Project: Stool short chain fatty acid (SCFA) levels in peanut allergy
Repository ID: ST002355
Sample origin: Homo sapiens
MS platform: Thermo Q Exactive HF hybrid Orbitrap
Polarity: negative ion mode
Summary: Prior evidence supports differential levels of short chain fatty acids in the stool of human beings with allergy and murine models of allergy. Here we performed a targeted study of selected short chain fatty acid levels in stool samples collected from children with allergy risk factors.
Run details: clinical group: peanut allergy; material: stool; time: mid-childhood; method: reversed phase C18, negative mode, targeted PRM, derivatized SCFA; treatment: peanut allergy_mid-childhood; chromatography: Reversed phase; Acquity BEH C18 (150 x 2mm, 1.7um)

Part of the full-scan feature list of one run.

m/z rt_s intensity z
174.9968 600 1.9e4 -
235.9909 600 1.3e4 -
353.0933 600 1.0e4 -
243.0112 600 5.8e3 -
354.8962 600 5.3e3 -
363.8894 600 5.3e3 -
370.0834 600 1.1e4 -
307.0877 600 9.8e3 -
181.0161 600 9.5e3 -
168.0021 600 6.6e3 -
453.9274 601 5.0e3 -
435.8949 601 5.2e3 -
180.9294 601 9.9e3 -
339.9114 601 9.9e3 -
379.2346 601 6.8e3 -
207.8778 601 5.1e3 -
344.2296 602 1.3e4 -
366.8881 602 6.2e3 -
177.9517 602 5.9e3 -
190.9485 602 2.2e4 -
191.9311 602 5.4e3 -
256.9394 603 7.5e3 -
443.1695 603 5.3e3 -
191.9292 603 5.2e3 -
342.8219 603 1.2e4 -
414.1178 603 9.7e3 -
340.8243 604 2.5e4 -
258.9365 604 6.1e3 -
323.9388 604 5.2e3 -
401.8833 604 5.0e3 -
376.2019 604 1.2e4 -
364.8786 604 5.1e3 -
215.9302 605 2.6e4 -
217.9281 605 2.5e4 -
256.1022 605 1.2e4 -
426.1179 605 7.7e3 -
246.0734 605 6.0e3 -
317.8928 605 5.0e3 -
338.8264 605 1.3e4 -
444.8920 605 6.2e3 -
366.0617 605 6.1e3 -
305.1190 605 2.8e4 1
351.1246 605 1.8e4 1
495.2321 605 6.0e3 -
234.1583 605 5.6e3 -
330.0851 606 3.0e4 1
227.0423 606 1.0e4 -
393.0812 606 8.5e3 -
165.0430 606 1.3e4 -
174.9143 606 2.0e4 -
235.8618 606 1.3e4 -
196.9467 606 7.4e3 -
489.8305 606 6.3e3 -
338.1921 607 2.7e4 1
272.9447 607 5.7e3 -
190.9485 607 1.4e4 -
310.0874 607 8.3e3 -
283.9474 607 5.7e3 -
264.0566 607 2.2e4 -
335.1733 607 1.3e4 -
339.9124 607 8.2e3 -
239.0151 608 5.1e3 -
215.0098 608 2.6e4 -
297.1289 608 6.1e3 -
451.2713 608 1.0e4 1
290.8740 608 5.1e3 -
180.9307 609 6.9e3 -
445.8324 609 5.2e3 -
341.1974 609 5.1e3 -
277.1847 610 5.8e3 -
301.0584 610 1.6e4 -
165.0551 610 1.4e4 -
181.0159 610 1.0e4 -
284.9324 610 5.5e3 -
309.8707 610 5.3e3 -
169.0864 610 1.3e4 -
317.1088 610 9.9e3 -
339.9121 610 8.6e3 -
207.9186 610 5.3e3 -
386.8631 611 5.6e3 -
305.2162 611 6.7e3 -
226.9006 611 5.3e3 -
256.1922 611 5.0e3 -
223.9021 611 6.8e3 -
327.1642 611 6.2e3 -
205.0869 612 1.3e4 -
271.9023 612 5.6e3 -
220.9129 612 5.2e3 -
242.8751 612 8.6e3 -
269.0533 612 7.5e3 -
249.9052 612 4.9e3 -
325.1486 613 5.1e3 -
451.2713 613 7.8e3 -
339.9119 613 9.4e3 -
207.9843 613 5.6e3 -
211.0976 614 5.2e3 -
406.1795 614 5.3e3 -
415.8675 614 5.1e3 -
161.0350 615 1.6e4 -
401.1878 615 1.6e4 -
374.1688 615 1.0e4 -
480.2725 615 5.7e3 -
166.0504 615 3.0e4 -
335.1732 616 2.7e4 1
174.9138 616 1.9e4 -
235.8607 616 1.2e4 -
300.9197 616 6.2e3 -
274.9608 616 5.5e3 -
316.8752 616 5.3e3 -
339.9121 616 1.1e4 -
327.1144 616 7.5e3 -
323.9009 616 6.0e3 -
231.9556 616 5.4e3 -
387.8764 616 5.1e3 -
264.1186 616 1.5e4 -
339.9113 616 8.9e3 -
185.0064 616 6.6e3 -
301.9348 616 5.6e3 -
310.1242 617 1.3e4 -
217.9628 617 1.3e4 -
381.0889 617 1.0e4 -
370.1641 617 1.1e4 -
433.8375 617 5.5e3 -
318.0928 617 2.5e4 -
174.9966 617 1.9e4 -
489.1943 617 8.3e3 -
276.0995 617 7.0e3 -
355.8560 617 5.9e3 -
308.1259 618 1.1e4 -
315.0742 618 8.9e3 -
378.0699 618 5.0e3 -
181.0158 618 9.8e3 -
369.1212 618 1.7e4 1
241.1447 618 7.2e3 -
173.9441 618 5.4e3 -
386.1116 619 1.8e4 1
359.0925 619 6.7e3 -
191.9308 619 5.5e3 -
164.8969 619 5.0e3 -
339.9119 619 1.0e4 -
174.9155 620 1.4e4 -
235.8635 620 9.2e3 -
180.9306 620 6.3e3 -
471.2432 620 5.5e3 -
239.1290 620 5.4e3 -
411.1875 620 1.0e4 -
222.8859 620 5.8e3 -
272.9547 620 5.4e3 -
339.9114 621 6.5e3 -
327.2183 621 1.3e4 -
329.2341 621 9.5e3 -
196.9467 621 7.4e3 -
215.0513 621 2.5e4 -
261.1892 622 7.8e3 -
249.9052 622 5.2e3 -
199.1337 622 8.6e3 -
162.8928 622 5.9e3 -
173.1179 623 1.6e4 -
235.9905 623 1.3e4 -
217.1445 623 1.1e4 -
243.0108 623 5.4e3 -
442.0763 623 7.5e3 -
168.9197 623 5.1e3 -
379.0806 623 1.2e4 -
415.1381 623 6.1e3 -
219.9312 624 6.1e3 -
423.8437 624 5.0e3 -
391.8976 624 5.2e3 -
215.0098 625 1.7e4 -
253.1389 625 5.0e3 -
339.9123 625 9.1e3 -
181.0172 625 6.0e3 -
174.9976 626 1.9e4 -
327.2183 626 1.1e4 -
243.0103 626 5.0e3 -
489.8305 627 5.3e3 -
290.8739 627 5.1e3 -
280.0766 627 8.3e3 -
364.8786 627 5.2e3 -
339.9116 628 8.2e3 -
221.0819 628 7.9e3 -
397.1170 628 7.9e3 -
325.1486 628 8.0e3 -
447.1279 628 1.2e4 -
226.9004 628 5.1e3 -
235.8616 629 1.4e4 -
180.9292 629 9.8e3 -
355.8559 630 5.9e3 -
433.8375 630 5.1e3 -
232.9982 630 5.1e3 -
226.9974 630 3.0e4 -
313.1485 630 1.2e4 -
388.8756 630 5.4e3 -
339.9124 631 8.9e3 -
191.9313 631 5.7e3 -
214.8920 631 5.4e3 -
329.2340 632 7.6e3 -
367.0804 632 8.8e3 -
261.1892 632 5.7e3 -
301.9348 632 5.3e3 -
